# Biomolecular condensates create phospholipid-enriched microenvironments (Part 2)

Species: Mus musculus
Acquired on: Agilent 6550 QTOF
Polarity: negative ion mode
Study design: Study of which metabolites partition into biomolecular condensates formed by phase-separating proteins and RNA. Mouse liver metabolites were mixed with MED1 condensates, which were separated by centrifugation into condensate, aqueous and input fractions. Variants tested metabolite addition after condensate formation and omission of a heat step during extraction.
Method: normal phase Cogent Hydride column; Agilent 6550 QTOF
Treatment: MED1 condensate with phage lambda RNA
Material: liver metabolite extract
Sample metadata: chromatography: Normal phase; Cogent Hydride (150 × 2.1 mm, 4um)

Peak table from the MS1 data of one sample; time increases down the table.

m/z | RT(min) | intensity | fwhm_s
124.008 | 2.45 | 4.6e4 | 20
620.292 | 2.45 | 2.6e4 | 27
622.133 | 2.45 | 2.0e4 | 15
459.000 | 2.45 | 1.8e4 | 6
242.990 | 2.48 | 2.7e4 | 62
250.953 | 2.56 | 3.0e4 | 15
258.922 | 2.58 | 2.6e4 | 44
331.030 | 2.63 | 2.7e4 | 12
158.106 | 2.65 | 4.2e4 | 22
132.924 | 2.65 | 4.1e4 | 132
174.955 | 2.65 | 4.0e4 | 25
159.066 | 2.65 | 2.3e4 | 12
131.035 | 2.65 | 2.3e4 | 14
269.249 | 2.65 | 2.0e4 | 5
272.063 | 2.65 | 2.0e4 | 14
219.489 | 2.66 | 3.5e4 | 23
503.268 | 2.66 | 3.5e4 | 33
330.042 | 2.66 | 3.4e4 | 80
289.270 | 2.66 | 2.3e4 | 17
325.179 | 2.66 | 2.1e4 | 28
297.279 | 2.66 | 1.7e4 | 5
272.995 | 2.68 | 3.8e4 | 13
463.188 | 2.68 | 3.6e4 | 22
143.082 | 2.68 | 3.3e4 | 19
235.923 | 2.68 | 3.0e4 | 54
157.124 | 2.68 | 2.6e4 | 13
171.139 | 2.68 | 2.4e4 | 11
143.108 | 2.68 | 2.1e4 | 10
185.155 | 2.68 | 1.9e4 | 5
132.997 | 2.68 | 1.8e4 | 4
295.890 | 2.68 | 1.7e4 | 7
210.975 | 2.70 | 4.3e4 | 9
151.061 | 2.70 | 3.5e4 | 9
332.175 | 2.70 | 3.2e4 | 21
123.545 | 2.70 | 2.9e4 | 19
215.068 | 2.70 | 2.3e4 | 22
173.958 | 2.71 | 3.9e4 | 23
127.016 | 2.71 | 2.1e4 | 9
165.040 | 2.78 | 2.7e4 | 15
167.021 | 2.78 | 2.1e4 | 11
